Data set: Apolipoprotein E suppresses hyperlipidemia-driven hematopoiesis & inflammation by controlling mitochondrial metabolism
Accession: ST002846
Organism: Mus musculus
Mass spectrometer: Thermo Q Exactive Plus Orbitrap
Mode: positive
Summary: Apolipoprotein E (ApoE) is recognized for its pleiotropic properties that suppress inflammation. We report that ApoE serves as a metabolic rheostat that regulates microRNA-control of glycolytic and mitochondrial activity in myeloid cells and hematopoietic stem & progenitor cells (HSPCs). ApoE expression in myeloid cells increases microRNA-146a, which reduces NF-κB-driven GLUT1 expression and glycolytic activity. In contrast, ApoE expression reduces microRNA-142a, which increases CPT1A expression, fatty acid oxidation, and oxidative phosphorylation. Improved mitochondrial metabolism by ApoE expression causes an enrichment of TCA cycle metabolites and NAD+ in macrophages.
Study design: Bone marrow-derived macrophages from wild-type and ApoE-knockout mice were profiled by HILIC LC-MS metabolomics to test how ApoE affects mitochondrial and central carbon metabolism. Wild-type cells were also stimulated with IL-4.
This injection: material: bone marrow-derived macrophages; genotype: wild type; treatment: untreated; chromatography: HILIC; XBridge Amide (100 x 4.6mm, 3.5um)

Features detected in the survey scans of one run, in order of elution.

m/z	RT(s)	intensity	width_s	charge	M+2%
185.1594	6	1.2e5	8	-	-
87.0917	6	1.2e5	14	-	-
210.1964	8	6.2e5	24	1	-
185.1648	8	5.3e5	12	1	-
100.1121	8	4.7e5	14	1	-
183.1622	8	4.2e5	8	-	-
118.1226	8	3.5e5	12	-	-
173.2013	8	2.5e5	10	-	-
210.1811	8	2.3e5	7	-	-
143.1543	8	2.1e5	17	-	-
212.2120	8	2.0e5	22	1	-
169.1699	8	1.4e5	10	-	-
171.1855	8	1.1e5	12	-	-
168.1262	8	8.4e4	8	-	-
183.1492	8	8.2e4	31	-	-
124.1121	8	7.4e4	17	-	-
195.1451	8	7.3e4	7	-	-
197.2011	8	6.4e4	9	-	-
165.1386	8	5.1e4	16	-	-
98.0964	8	4.9e4	17	-	-
238.2277	9	1.1e6	14	1	-
159.1492	11	6.1e5	23	-	-
115.1230	11	5.1e5	19	1	-
83.0578	13	1.1e5	41	-	-
274.1060	20	6.9e4	57	-	-
101.0710	25	1.3e6	16	-	-
83.0320	32	4.7e4	29	-	-
83.0887	37	4.6e4	52	-	-
101.0710	40	1.2e6	17	-	-
84.0573	42	1.1e5	16	-	-
90.0550	49	1.2e6	38	-	-
80.9931	59	1.0e5	171	-	-
84.0574	63	1.1e5	16	-	-
81.0423	75	5.0e4	21	-	-
84.0639	80	6.5e5	12	-	-
229.1409	94	7.1e4	150	-	-
79.0291	96	6.3e5	71	-	-
90.0550	98	1.2e6	26	-	-
114.8927	98	2.2e5	161	-	-
83.0517	99	5.1e4	36	-	-
